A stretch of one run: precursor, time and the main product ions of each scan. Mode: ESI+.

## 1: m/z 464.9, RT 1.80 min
332.9 <100>
350.9 <80>
333.9 <65>
311.8 <56>
279.9 <51>
360.0 <41>
410.8 <40>
329.6 <39>
371.8 <37>
363.3 <35>

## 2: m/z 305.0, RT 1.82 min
245.9 <100>
263.9 <90>
227.9 <73>
238.9 <65>
237.9 <57>
236.9 <52>
243.4 <52>
269.9 <52>
213.9 <51>
198.9 <50>

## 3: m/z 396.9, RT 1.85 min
312.4 <100>
359.9 <94>
377.9 <86>
360.9 <64>
311.4 <52>
288.9 <51>
316.9 <51>
361.9 <51>
215.9 <50>
260.9 <48>

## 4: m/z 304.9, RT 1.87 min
237.9 <100>
227.9 <94>
185.9 <40>
251.9 <39>
218.9 <29>
252.9 <26>
225.9 <26>
263.9 <25>
147.1 <24>
192.9 <24>

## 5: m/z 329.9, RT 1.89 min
224.9 <100>
264.9 <82>
227.9 <76>
254.9 <71>
251.9 <69>
280.4 <64>
269.9 <62>
281.9 <58>
225.9 <55>
282.4 <55>

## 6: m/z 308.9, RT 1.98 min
260.9 <100>
225.4 <93>
176.9 <75>
269.9 <75>
245.9 <72>
291.9 <67>
204.9 <66>
258.9 <58>
229.9 <55>
294.9 <54>

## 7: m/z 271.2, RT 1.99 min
185.9 <100>
230.9 <99>
242.9 <91>
170.9 <79>
214.9 <74>
201.0 <72>
165.0 <71>
203.9 <65>
190.9 <64>
194.9 <59>

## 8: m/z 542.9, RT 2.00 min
428.9 <100>
410.8 <52>
446.8 <45>
425.0 <45>
392.8 <44>
411.8 <39>
448.3 <36>
172.0 <34>
368.5 <31>
367.4 <31>

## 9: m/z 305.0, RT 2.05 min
245.9 <100>
237.9 <96>
227.9 <91>
194.9 <60>
271.9 <51>
260.9 <46>
263.9 <44>
255.9 <44>
229.9 <42>
215.9 <41>

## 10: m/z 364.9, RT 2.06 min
305.9 <100>
300.9 <62>
315.9 <42>
308.8 <40>
230.9 <39>
262.9 <39>
282.8 <38>
111.6 <36>
212.9 <36>
275.4 <36>

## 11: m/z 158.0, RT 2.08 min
89.0 <100>
120.9 <68>
139.0 <53>
134.9 <50>
98.0 <46>
101.0 <40>
116.9 <39>
134.0 <32>
125.0 <31>
125.0 <29>

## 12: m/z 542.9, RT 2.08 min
410.8 <100>
339.5 <61>
378.0 <56>
332.9 <55>
446.9 <53>
411.8 <49>
451.8 <49>
541.3 <46>
424.5 <45>
368.5 <44>

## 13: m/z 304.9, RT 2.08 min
227.9 <100>
237.9 <94>
238.9 <50>
245.9 <36>
256.9 <34>
263.9 <34>
270.4 <32>
218.9 <30>
233.9 <29>
221.9 <29>

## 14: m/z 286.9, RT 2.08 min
237.9 <100>
217.0 <51>
198.9 <43>
255.9 <43>
207.4 <34>
234.9 <34>
127.6 <33>
205.9 <32>
225.4 <32>
186.9 <31>

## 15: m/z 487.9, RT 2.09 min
392.8 <100>
410.8 <63>
428.9 <58>
332.9 <49>
394.8 <49>
412.8 <35>
430.9 <34>
314.9 <32>
335.8 <32>
388.2 <30>

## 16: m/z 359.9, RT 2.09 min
233.9 <100>
281.9 <72>
264.9 <65>
212.9 <61>
280.9 <57>
255.4 <57>
153.0 <50>
312.9 <48>
263.4 <47>
288.9 <46>

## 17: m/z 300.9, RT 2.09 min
194.9 <100>
224.9 <58>
290.9 <45>
241.4 <42>
254.9 <38>
192.9 <36>
134.9 <35>
221.9 <35>
136.1 <35>
245.9 <35>

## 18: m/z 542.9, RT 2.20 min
410.8 <100>
428.8 <70>
392.8 <61>
395.5 <50>
541.4 <46>
412.9 <40>
331.0 <40>
451.8 <39>
312.5 <39>
339.5 <37>

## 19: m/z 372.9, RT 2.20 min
318.9 <100>
354.9 <83>
336.9 <72>
372.9 <39>
255.9 <37>
346.9 <33>
180.5 <32>
304.4 <30>
274.4 <30>
224.9 <29>

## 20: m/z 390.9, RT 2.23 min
311.9 <100>
311.8 <84>
330.9 <80>
332.9 <69>
334.9 <67>
277.9 <54>
292.9 <54>
272.1 <52>
293.9 <51>
351.8 <50>

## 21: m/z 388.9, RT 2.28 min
284.9 <100>
300.9 <86>
350.9 <78>
264.9 <68>
273.9 <68>
200.9 <67>
352.9 <64>
245.9 <62>
261.9 <61>
329.9 <61>

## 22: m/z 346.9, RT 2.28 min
299.9 <100>
271.4 <74>
186.9 <73>
243.2 <73>
236.9 <72>
274.9 <72>
251.9 <70>
291.9 <70>
238.4 <69>
191.9 <68>

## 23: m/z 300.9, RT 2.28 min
252.9 <100>
212.9 <99>
224.9 <66>
194.9 <59>
230.9 <59>
258.9 <57>
234.4 <54>
232.4 <53>
260.9 <53>
291.9 <52>

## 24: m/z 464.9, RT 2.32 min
332.9 <100>
376.8 <70>
294.4 <52>
374.8 <49>
353.8 <48>
334.9 <46>
330.8 <42>
329.9 <42>
343.4 <42>
362.8 <40>

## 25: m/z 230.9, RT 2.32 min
182.9 <100>
146.9 <72>
206.9 <46>
186.4 <41>
174.9 <39>
107.0 <39>
116.9 <38>
183.9 <38>
173.9 <37>
207.4 <37>

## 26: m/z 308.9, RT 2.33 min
281.9 <100>
212.9 <65>
290.9 <57>
299.9 <56>
222.9 <52>
256.9 <50>
195.4 <46>
260.9 <43>
166.9 <41>
224.9 <41>

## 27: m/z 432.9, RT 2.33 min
396.8 <100>
370.8 <60>
334.9 <54>
336.9 <53>
396.9 <53>
346.8 <51>
373.4 <51>
356.2 <50>
243.4 <49>
316.3 <49>

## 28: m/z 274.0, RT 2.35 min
198.9 <100>
216.9 <48>
233.9 <25>
176.9 <21>
116.9 <20>
234.9 <20>
236.0 <18>
194.9 <18>
186.9 <16>
203.9 <16>

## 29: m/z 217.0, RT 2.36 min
198.9 <100>
180.0 <43>
140.9 <40>
173.9 <33>
192.4 <29>
146.9 <28>
165.9 <28>
179.4 <27>
149.1 <26>
136.9 <26>

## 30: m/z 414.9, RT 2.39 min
314.9 <100>
368.9 <86>
288.9 <85>
284.9 <75>
327.9 <71>
318.9 <68>
293.9 <67>
273.9 <62>
321.3 <62>
331.3 <61>

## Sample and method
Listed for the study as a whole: Acropora yongei, Pocillopora damicornis, Bryopsis, Halimeda
Mass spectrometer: maXis
Study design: Laboratory experiment in which the coral Acropora yongei was placed in direct and indirect interaction with two algae species, another coral species, and cold temperature. The design tests how these interactions alter coral and algal metabolite profiles.
This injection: method: maXis instrument
Dataset: coral-algae laboratory interaction experiments
Repository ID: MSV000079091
